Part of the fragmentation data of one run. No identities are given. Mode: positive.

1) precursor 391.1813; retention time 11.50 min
105.0833 272
108.0479 372
115.0521 283
129.0707 272
134.0598 236
149.0255 314
180.0805 267
190.0887 293
271.1288 251
280.1032 262
284.1361 1000
285.1374 272
314.1078 267
317.0547 241
320.1551 251
325.1124 283
338.2197 257
343.1339 262
345.1575 346
346.1632 325
359.2796 257
371.2381 278
372.1536 503
373.1560 492
375.1522 283
385.1721 267
389.1455 278
389.2565 351

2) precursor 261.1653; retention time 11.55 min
92.0635 24
93.0654 47
95.0568 47
99.0643 41
100.0363 56
102.0576 27
103.0513 1000
104.0530 69
105.0618 219
107.0480 60
108.0359 57
109.0225 45
113.0295 118
113.0757 59
116.0628 55
116.9437 52
117.0611 126
118.0599 72
120.0815 530
121.0751 159
126.0344 41
128.0656 102
130.0659 48
132.0805 42
133.0707 47
160.0829 34
246.1516 56
259.1287 101

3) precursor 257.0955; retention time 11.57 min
102.0409 54
103.0527 113
105.0660 61
107.0734 58
111.0613 61
115.0545 1000
116.0540 327
117.0595 58
125.0736 59
128.0393 56
129.0495 134
130.1630 60
131.0820 55
136.0455 64
138.0632 60
140.0463 107
142.0709 295
153.0585 80
154.0638 55
168.0670 179
169.0779 239
170.0811 62
182.0984 71
183.0801 52
197.0751 64
215.0803 56
243.0782 160
255.2139 73

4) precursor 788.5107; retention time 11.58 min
126.0528 38
138.0664 23
246.1071 22
258.0582 28
317.1364 28
319.1599 22
369.2031 28
380.3385 216
381.3353 65
406.1913 25
410.1221 21
430.1036 25
430.3271 24
434.3351 21
446.2766 23
477.0657 21
485.2811 25
495.2189 22
501.1775 22
512.2136 23
534.3048 23
544.3920 62
545.4273 28
546.1818 26
597.2889 28
702.9365 24
765.3637 23
788.5063 1000

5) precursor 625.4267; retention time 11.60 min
123.0532 27
281.1250 24
283.1157 20
295.1898 49
296.1228 33
301.1033 23
331.1345 25
343.2140 53
344.2041 42
345.1759 21
350.0354 25
350.1656 22
351.1255 32
359.0551 26
366.1409 37
369.2367 25
380.2762 22
391.1783 26
411.2168 31
465.2421 26
487.1138 26
526.2495 26
579.3813 30
607.4234 36
622.2836 23
623.0697 22
623.2797 70
625.4274 1000

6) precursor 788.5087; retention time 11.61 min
98.0958 18
105.0652 16
110.0318 24
126.0509 56
138.0584 27
152.1429 18
168.1169 19
245.1007 28
338.1158 20
348.3077 19
369.2041 17
380.3302 138
381.3349 116
396.3425 22
398.3306 58
408.1549 23
414.1917 31
428.1415 18
433.2685 17
500.0406 18
500.2173 20
502.2805 19
544.4148 19
545.4052 25
551.1571 20
603.5652 26
784.6062 21
788.5051 1000

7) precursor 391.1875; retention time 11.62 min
96.0415 12
120.0800 22
136.1063 16
242.0983 24
257.1241 163
258.1499 23
272.1272 66
278.1108 19
279.2212 14
283.1923 17
284.1250 18
288.0974 13
314.2747 19
333.0724 15
344.1916 13
355.1768 22
355.2592 23
356.2986 14
357.1693 13
358.1369 19
371.1009 20
372.1836 15
373.1747 415
374.1626 73
375.1671 25
376.1653 16
389.0500 18
391.1848 1000

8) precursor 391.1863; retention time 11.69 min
95.0529 50
107.0806 74
120.0821 146
122.0922 79
125.0532 54
130.0557 94
137.0628 59
144.1159 55
193.1263 47
251.1786 44
252.1360 55
257.1307 134
290.1042 52
317.1271 45
322.0587 56
323.1637 44
326.1160 75
335.1261 57
354.2844 92
354.4082 45
355.2796 56
359.1219 58
359.2031 50
362.1113 63
369.1308 50
373.1757 273
389.2294 92
391.1889 1000

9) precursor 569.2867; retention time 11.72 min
110.0627 31
130.0593 31
275.1671 23
284.1337 27
289.0872 20
293.0337 32
295.1810 33
296.1352 1000
297.1419 132
298.1388 25
299.0919 171
304.0835 21
307.1407 24
326.1259 21
328.1378 23
334.1917 22
353.1104 22
373.2587 20
406.3100 21
424.1558 34
437.1591 21
460.8328 27
553.2387 38
567.2360 26

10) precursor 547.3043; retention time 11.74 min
97.0126 31
134.0988 48
149.0688 40
150.0944 43
153.1213 31
258.1198 36
259.1321 38
273.1068 67
274.1564 1000
275.1521 147
276.1590 51
284.1175 41
292.1049 31
296.1432 105
299.1310 34
300.1027 45
324.0750 33
337.1992 31
359.1120 35
381.1446 50
409.1553 48
425.1554 32
448.9624 33
481.1558 35
531.2941 30
544.3755 48
545.2029 58
545.3638 67

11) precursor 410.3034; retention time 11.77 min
98.0918 115
104.0478 12
105.0681 10
107.0774 15
122.0579 11
130.1537 10
258.1144 14
261.0475 15
264.1123 19
277.0443 12
287.0780 16
288.0715 28
304.0566 10
312.1330 10
329.0710 21
349.0418 17
350.0524 13
366.1702 19
366.2525 10
382.3071 14
391.0549 34
394.0436 117
394.2606 35
395.0568 24
395.2813 18
396.2730 14
408.1394 19
410.3061 1000

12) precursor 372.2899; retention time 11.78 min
107.0812 405
121.0900 154
130.0603 344
144.0770 196
147.1243 169
167.0993 154
201.0180 139
261.1950 145
269.0996 160
270.1045 154
311.1448 130
317.3106 121
319.2263 130
327.1292 260
329.1161 121
330.1330 157
330.9572 142
331.1094 208
337.2578 148
338.2575 169
343.2101 127
353.2675 320
354.1093 127
354.2730 1000
355.2855 166
357.1560 124
370.0454 130
370.2062 293

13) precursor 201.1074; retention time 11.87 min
87.0263 117
89.0353 328
90.0331 101
91.0528 365
98.0914 154
100.0141 103
103.0550 493
105.0676 853
106.0683 135
107.0448 624
108.0408 117
109.0993 87
115.0560 672
116.0567 135
117.0578 257
118.0443 158
119.0398 280
120.0445 1000
121.0990 115
122.1033 124
128.0539 101
130.0440 206
131.0724 110
132.0481 183
133.0603 204
144.0771 188
156.0697 92
160.0915 119

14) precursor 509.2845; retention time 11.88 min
124.1104 44
130.0546 43
267.1136 88
278.1033 55
282.1219 90
293.1321 43
301.1690 120
313.1101 53
331.2122 417
332.1310 67
332.2199 227
341.0926 41
343.2283 45
352.1586 44
369.1895 42
376.1171 61
385.2346 41
395.1332 61
397.1813 48
408.1436 43
421.2330 41
451.1772 50
461.2401 74
462.2453 128
491.2829 51
506.2001 43
507.2578 88
509.2770 1000

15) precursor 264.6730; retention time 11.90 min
95.0860 531
96.0400 936
103.0552 582
107.0032 380
107.0622 519
109.0075 468
110.0355 392
140.0389 468
156.0153 342
157.0818 747
181.8304 215
208.1834 228
257.1602 1000
257.9208 202
258.3047 215
262.2294 418
263.1070 683

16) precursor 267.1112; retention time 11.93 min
93.0593 177
103.0573 304
106.0683 147
107.0380 100
108.0709 141
120.0787 134
124.0372 30
136.0542 127
145.0757 120
158.0709 107
166.0699 117
167.0614 174
233.0460 110
249.9292 40
250.9468 20
251.0894 30
252.1430 107
257.1653 204
265.1665 110
267.1098 1000

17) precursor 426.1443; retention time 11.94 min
96.0350 83
103.0480 72
105.0680 139
121.0575 91
130.0656 167
151.0394 82
158.0933 80
194.0833 74
263.1457 72
266.0763 113
269.0884 1000
270.0923 178
311.1387 80
334.1548 71
336.1154 113
341.1743 87
347.1873 79
362.1220 71
365.2047 80
386.0840 72
390.1271 104
391.2138 123
406.2161 82
407.2126 104
408.1410 294
408.4702 71
410.1309 91
424.3253 162

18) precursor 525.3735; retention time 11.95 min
120.0806 32
149.0883 27
267.1076 63
279.2099 31
280.1343 42
282.1035 39
283.0849 32
284.1127 37
293.1364 28
301.1600 38
324.1212 36
350.1178 43
353.3352 29
358.0977 44
359.6645 31
391.2001 27
394.3090 49
398.1117 34
422.9694 33
436.2131 29
480.1965 37
498.2859 60
505.1600 63
512.2886 59
522.3510 30
523.1993 106
523.3171 128
525.3781 1000

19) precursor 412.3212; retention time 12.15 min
93.0648 10
98.0936 135
112.0686 11
116.0874 10
130.0638 15
158.0711 9
234.0832 9
238.0897 9
256.1991 10
262.1334 10
266.1577 9
271.2086 16
278.1198 16
294.1135 38
295.1186 42
296.1168 17
298.1073 9
305.1222 10
315.0662 13
345.0960 10
368.2986 16
393.1712 10
394.3184 17
396.1652 10
397.2948 12
410.1728 17
410.2849 21
412.3189 1000

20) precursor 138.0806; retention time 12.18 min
45.8499 134
46.4752 247
65.6506 124
98.1037 175
119.4361 227
119.5061 134
120.0445 1000

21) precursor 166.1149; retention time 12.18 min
91.0488 234
93.0521 1000
94.0603 629
95.0562 290
96.0414 383
103.0509 259
105.0674 427
106.0677 826
115.0535 885
116.0612 184
118.0635 526
119.0882 287
122.0619 610
123.1215 143
126.0474 315
128.0594 520
130.0697 302
132.0676 159
134.0911 343
135.0362 283
139.0553 645
140.0512 150
141.0504 280
144.0771 159
150.0540 262
155.0568 137
156.0824 137
157.0861 215

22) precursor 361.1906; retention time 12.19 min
103.0561 13
198.1406 11
222.1391 11
250.1198 16
261.1378 25
271.1211 12
275.1397 19
278.1347 11
289.1243 40
303.1448 74
304.1513 23
305.1307 13
309.1859 12
314.1455 11
315.1956 19
317.1434 25
318.1259 218
319.1342 46
330.1455 21
331.1425 254
332.1437 65
333.1908 40
334.1846 29
345.1696 45
346.1583 21
359.1454 13
359.2044 16
361.1917 1000

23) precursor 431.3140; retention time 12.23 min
97.0603 326
98.0928 697
99.0931 401
107.0596 386
108.0886 530
161.0715 333
253.1903 538
259.1062 326
264.1631 348
270.0526 401
270.1677 356
271.0992 363
277.0322 341
296.0872 386
312.1370 371
316.0930 341
317.0692 326
328.2365 326
344.1604 394
377.2719 507
379.2925 485
384.3282 348
397.3055 689
413.3199 455
414.0978 583
414.3114 515
429.1903 363
429.3419 1000

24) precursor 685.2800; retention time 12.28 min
262.0704 88
263.0721 201
297.1035 163
321.0742 108
323.0767 77
327.0959 108
343.1885 77
345.1728 68
347.0957 85
349.1937 115
351.0900 365
352.0869 123
365.1164 88
374.1467 86
376.1112 71
381.2583 86
382.1834 120
383.1170 138
384.1016 70
410.1364 75
490.2044 68
495.1224 74
520.1963 216
527.1964 70
548.1901 1000
549.1901 283
550.1996 114
669.2520 92

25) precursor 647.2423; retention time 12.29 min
121.0652 84
148.0580 84
274.0737 112
278.0644 88
309.1951 93
312.1155 82
323.0831 97
325.1477 108
334.1889 90
335.1120 95
344.0993 93
347.2073 118
354.1111 105
355.1308 82
360.2169 108
367.1574 84
379.2404 84
381.2714 84
414.3148 118
416.2623 174
458.1953 125
495.2133 153
520.0905 82
555.2131 88
593.2726 95
644.2625 112
645.2910 280
647.2455 1000

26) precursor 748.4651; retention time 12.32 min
98.0985 6
602.4085 15
744.2565 6
744.6196 5
746.4418 7
748.4617 1000

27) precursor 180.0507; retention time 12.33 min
91.0516 503
92.0694 102
92.9161 153
94.0347 215
101.0528 249
103.0516 367
104.0461 1000
105.0792 277
105.9178 124
106.0758 186
107.0536 345
109.0238 531
110.0652 186
111.0979 102
112.9608 158
116.9213 220
119.0390 209
120.0458 322
121.0610 328
122.0728 220
124.0569 226
130.0650 243
132.0841 203
134.0303 113
135.0235 181
136.0189 734
147.1190 113
165.0231 271

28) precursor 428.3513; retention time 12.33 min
91.0469 16
93.0415 11
98.0925 135
105.0734 14
119.0845 18
123.0732 9
126.1208 8
144.0723 9
254.1335 11
288.1702 12
296.0448 9
305.0948 10
316.0418 9
332.2019 9
334.0759 10
356.1249 9
387.1527 9
393.3021 9
394.9864 9
410.3418 24
411.3403 12
412.3177 21
413.2045 14
413.3277 14
414.2208 10
426.1815 19
426.3320 22
428.3490 1000

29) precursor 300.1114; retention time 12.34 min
104.0482 37
105.0260 40
107.0419 31
108.0881 41
116.0477 69
126.0864 41
130.0656 221
133.0485 42
141.1047 41
154.0635 44
157.0796 62
176.0212 36
256.1297 43
265.2014 41
266.2519 44
270.1194 104
271.1985 42
272.1186 58
273.0999 33
280.1084 32
282.0765 53
283.1166 59
284.0945 60
284.1652 41
285.1537 42
288.7586 42
298.1447 76
300.1094 1000

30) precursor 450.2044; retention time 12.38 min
99.0792 119
109.0541 155
121.0657 117
123.0442 175
130.0834 179
140.0369 104
269.1900 425
270.1987 117
271.2073 235
281.2189 419
282.2294 155
284.1371 484
296.1353 341
299.2294 400
313.1028 104
316.1389 108
370.2799 143
378.2753 125
379.2980 361
397.3089 1000
398.3154 253
399.2776 123
415.3140 227
423.1538 110
431.3608 164
435.3129 134
447.2947 102
448.2560 153

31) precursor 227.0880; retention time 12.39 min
97.0691 267
100.1081 224
100.9257 176
102.0445 206
103.0467 721
111.0730 218
112.0699 236
113.0413 285
114.0426 224
115.0498 249
117.0649 345
122.0808 151
126.0430 267
127.0556 249
128.0549 249
129.0533 685
130.0564 303
140.0470 1000
142.0798 206
145.0747 473
146.0617 394
153.0629 242
154.0667 485
155.0616 558
156.0585 255
164.0682 255
169.0740 212
209.0764 249

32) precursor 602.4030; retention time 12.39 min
102.0538 39
130.0606 48
284.1213 42
285.1309 55
297.1029 47
300.1299 43
321.9022 37
334.1548 42
340.1624 43
344.0980 44
347.0822 37
356.1469 48
366.1225 37
380.3159 40
394.1291 40
398.3359 48
401.2321 42
423.2996 37
427.1748 42
428.1712 48
445.1583 40
466.1638 37
469.1745 41
569.1981 84
578.2360 39
586.3500 42
600.1204 76
602.4073 1000

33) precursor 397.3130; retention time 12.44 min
98.0990 391
105.0589 517
107.0477 224
108.0434 218
111.0720 282
130.0670 362
175.1510 287
262.0679 230
269.1899 391
274.1147 236
281.2188 293
299.2197 494
302.1669 247
309.0996 224
328.1730 282
332.1141 328
333.1510 282
336.1586 236
338.1545 316
363.2949 230
365.1267 276
378.2075 506
379.2089 494
381.1353 247
381.3028 259
394.3106 333
395.1692 598
395.2928 1000

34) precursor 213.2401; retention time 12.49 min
89.0343 157
93.0556 205
97.0278 201
98.0596 31
99.0854 205
101.1082 1000
102.0410 192
105.0681 192
107.0961 188
107.9451 57
110.0553 39
114.0307 223
115.0537 616
116.0478 148
123.0557 192
128.0522 114
129.0779 188
130.0661 92
130.1521 415
133.0771 170
136.1261 231
139.0417 44
140.0427 131
153.0670 197
155.0520 175
157.0774 148
167.0760 140
213.2366 240

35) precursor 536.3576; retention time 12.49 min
120.0934 68
127.0237 103
130.0646 73
260.1017 75
274.1456 70
289.1299 64
291.0714 79
293.0923 110
316.1382 104
329.1040 69
333.1539 89
340.1208 95
347.1104 65
352.3004 76
359.1606 70
377.0195 75
405.1229 66
406.3111 70
456.2062 133
458.0868 70
474.3450 80
475.0949 68
487.1633 81
492.3633 1000
493.3589 406
494.3697 68
534.2686 263
536.3639 198

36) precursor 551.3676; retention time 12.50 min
266.0179 27
285.1306 32
290.1561 30
293.1248 38
303.1440 31
309.3414 29
343.0099 33
343.1746 38
345.1572 89
364.1487 30
370.2909 48
372.2214 28
381.1966 30
382.1211 45
383.1002 30
384.1779 31
386.1844 35
393.1181 33
416.0642 29
434.1801 28
435.1463 31
437.1241 30
439.0558 30
498.2251 33
509.1660 30
533.3021 28
549.3255 81
551.3603 1000

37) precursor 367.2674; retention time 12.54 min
130.0615 305
132.0431 262
136.0720 298
268.0836 518
269.0748 284
278.1525 326
284.0940 333
285.1670 340
295.1724 284
305.1544 284
310.1035 447
311.2292 369
316.2056 298
317.1944 369
326.1534 397
327.1361 362
334.1616 362
337.0946 276
339.1710 305
342.2386 269
345.1102 390
349.2239 1000
350.1513 425
351.1534 333
353.1659 362
363.3026 319
365.1560 610
365.2469 553

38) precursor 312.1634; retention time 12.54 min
93.0670 35
94.0547 54
101.0526 111
116.0437 35
122.0705 42
123.1209 34
130.0656 142
143.0762 41
160.0916 36
168.0899 53
196.0733 40
215.9867 37
264.1992 41
271.1455 42
277.1252 49
279.2246 35
280.0326 37
285.2367 33
287.1206 52
292.0978 37
293.0925 92
294.1455 580
295.1602 150
296.1328 85
296.2414 41
297.0739 33
310.1200 63
312.1619 1000

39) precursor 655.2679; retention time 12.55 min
121.0844 121
260.0863 115
263.0862 131
282.0921 189
312.1004 131
324.0882 173
324.1841 201
343.1507 121
345.1393 127
353.1011 115
363.1887 125
376.2014 127
394.1270 491
426.0978 115
460.1735 308
461.1714 199
462.1490 129
488.1698 797
489.1752 250
490.1758 253
490.3303 133
491.2026 121
517.3549 121
518.1781 1000
519.1918 530
652.4757 146
653.4708 197
655.2717 610

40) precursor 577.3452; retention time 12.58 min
95.0061 111
110.0735 119
123.0747 218
124.0867 150
136.0804 158
144.0387 134
147.0990 99
258.0020 95
260.1395 99
277.1222 119
277.2241 156
281.1039 187
283.1325 160
284.1179 128
348.1134 119
357.1572 121
378.0840 97
379.1217 97
391.1727 103
402.3690 99
425.1459 140
435.1461 93
443.1204 115
536.2546 95
559.3380 1000
560.3270 510
575.3064 179
577.3480 613

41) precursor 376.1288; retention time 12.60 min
103.0538 380
107.0428 271
121.0814 235
127.1075 277
137.0665 524
167.1151 313
259.1701 307
261.0967 241
290.1362 235
299.0542 235
301.0528 283
303.2267 325
307.1693 271
312.1239 241
315.1299 259
316.0569 241
323.1661 253
328.1393 247
330.1459 1000
331.1271 410
341.2296 295
344.1610 289
356.1326 319
357.1961 277
359.1588 331
360.1563 253
360.2627 253
374.2057 548

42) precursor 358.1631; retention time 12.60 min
91.0478 442
95.0059 1000
101.0206 547
107.0593 535
109.0953 488
119.0435 419
122.0922 500
127.1087 523
130.0628 465
143.0787 419
158.0508 558
164.1493 523
191.0695 453
256.0738 523
282.1774 465
287.2195 523
291.1799 419
293.1313 605
297.0763 477
297.1898 570
307.1880 477
312.1300 442
313.1715 605
316.0528 430
319.1309 663
320.1302 721
321.1377 419
321.2216 628

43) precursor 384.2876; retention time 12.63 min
98.0988 62
105.0734 59
106.0631 205
108.0422 99
115.0634 62
117.0889 420
125.0763 81
126.0634 61
153.0729 66
175.1280 56
282.1154 69
293.2910 79
300.1374 1000
301.0495 56
301.1339 245
309.2439 75
319.1438 62
327.1860 126
328.1917 98
333.0709 59
339.1549 67
341.1231 68
351.1247 59
367.2656 330
367.9607 69
368.2564 59
382.1757 156
382.2950 181

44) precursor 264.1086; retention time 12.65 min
91.0519 150
95.0080 230
95.0681 220
99.0135 410
100.0700 175
105.0653 260
106.0615 65
107.0681 260
110.0844 110
112.0164 65
113.0306 1000
114.0353 225
115.0570 135
121.0643 250
125.9840 55
126.0521 200
127.0607 290
130.0508 250
132.0746 165
134.0539 225
144.0594 185
154.0833 175
166.9514 140
247.0782 115
247.9848 95
248.7783 90
249.0767 230
262.1392 205

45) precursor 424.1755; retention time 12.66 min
105.0701 664
109.0938 344
118.0660 590
120.0830 352
125.0691 344
132.0976 410
157.0921 410
163.0949 459
247.1150 369
259.1409 410
278.0981 344
301.2927 410
318.1424 344
319.2203 418
324.2817 369
351.2186 1000
352.2236 516
353.2533 590
354.2138 393
355.2593 959
363.1319 434
369.2365 852
371.2877 574
380.1772 607
390.2294 360
405.0826 402
406.1740 803
422.1555 467

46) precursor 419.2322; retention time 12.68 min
112.0121 52
130.0595 73
151.0726 53
270.0911 51
286.0943 64
287.0550 58
291.1382 70
302.0982 79
311.1083 54
316.1513 64
317.1612 408
318.1758 283
319.1282 52
333.0782 52
333.1978 346
333.6791 53
334.1838 66
340.1937 62
348.2848 49
354.1421 86
358.1475 56
369.2361 94
376.1400 59
400.1271 81
403.2586 67
417.2054 66
417.3477 90
419.2286 1000

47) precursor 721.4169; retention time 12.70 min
109.0943 46
113.0544 42
256.1392 44
269.1955 47
278.0469 42
302.1932 50
312.1519 44
322.1601 47
325.8757 44
332.1696 48
343.1418 44
369.2227 40
371.2625 47
374.1618 45
387.2016 47
395.0639 43
402.1113 49
452.2447 50
487.1461 69
500.0902 44
541.1577 52
560.3987 44
619.7808 52
642.2492 52
704.3491 55
718.3099 54
719.3430 89
721.4096 1000

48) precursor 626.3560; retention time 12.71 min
283.1249 44
298.1587 41
310.1458 41
313.1689 51
327.1759 58
328.1899 78
338.1277 41
341.1161 40
343.0676 82
343.2192 1000
344.2155 214
345.2348 41
354.1724 37
387.1063 37
396.1257 39
401.0957 40
404.1855 39
409.2016 46
412.1560 37
416.1272 57
422.1437 60
429.0880 53
431.9873 46
437.2455 37
475.1788 39
610.2025 41
623.4061 85
624.4171 119

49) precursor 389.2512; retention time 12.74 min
102.0566 15
107.0901 16
124.0725 15
129.0563 16
130.0658 19
164.1085 16
185.0803 18
261.1887 21
263.1310 16
267.0995 27
290.1769 20
299.0285 22
299.1966 35
307.2235 34
318.1119 20
326.1002 18
332.0499 19
335.1335 22
335.2188 21
335.3322 31
336.2491 16
338.1178 29
353.2379 19
361.1859 17
370.2431 18
371.2316 23
372.2188 27
389.2509 1000

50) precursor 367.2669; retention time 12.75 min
106.0423 278
112.0120 298
119.0776 298
129.0655 285
131.0471 252
136.0842 265
139.0754 278
143.0735 318
251.1686 265
258.0913 245
259.0445 252
279.1067 258
281.0900 444
289.1793 258
306.0787 265
307.1595 669
310.1208 271
324.0490 278
331.2556 278
332.2039 344
334.1051 384
337.0726 371
338.0774 258
348.2035 344
349.1351 483
350.0833 497
353.1511 252
365.2032 1000

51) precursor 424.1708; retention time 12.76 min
105.0670 468
111.0743 325
113.0643 373
122.0902 367
127.0845 278
132.0623 331
143.0692 284
271.1571 278
271.2694 420
280.1976 308
307.1240 420
315.2031 284
327.0913 284
331.2346 302
352.3014 325
353.2479 444
354.1822 284
355.2605 284
361.2513 379
366.2086 302
370.2567 840
379.1779 704
392.1689 539
393.1811 355
405.1938 1000
406.1716 461
422.1221 479
422.2509 598

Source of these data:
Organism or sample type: Bacteria (unidentified marine isolate)
Acquired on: micrOTOF-Q II
Study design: Marine bacteria isolates were grown in A1 liquid medium and extracted with ethyl acetate for molecular networking. Isolates are annotated with insecticidal and cytotoxic activity and origin.
Medium: A1 liquid medium
Extract: ethyl acetate
Material: bacterial culture extract
Method: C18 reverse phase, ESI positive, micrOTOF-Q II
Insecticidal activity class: C
Dataset: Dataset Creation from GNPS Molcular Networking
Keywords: Marine, Bacteria
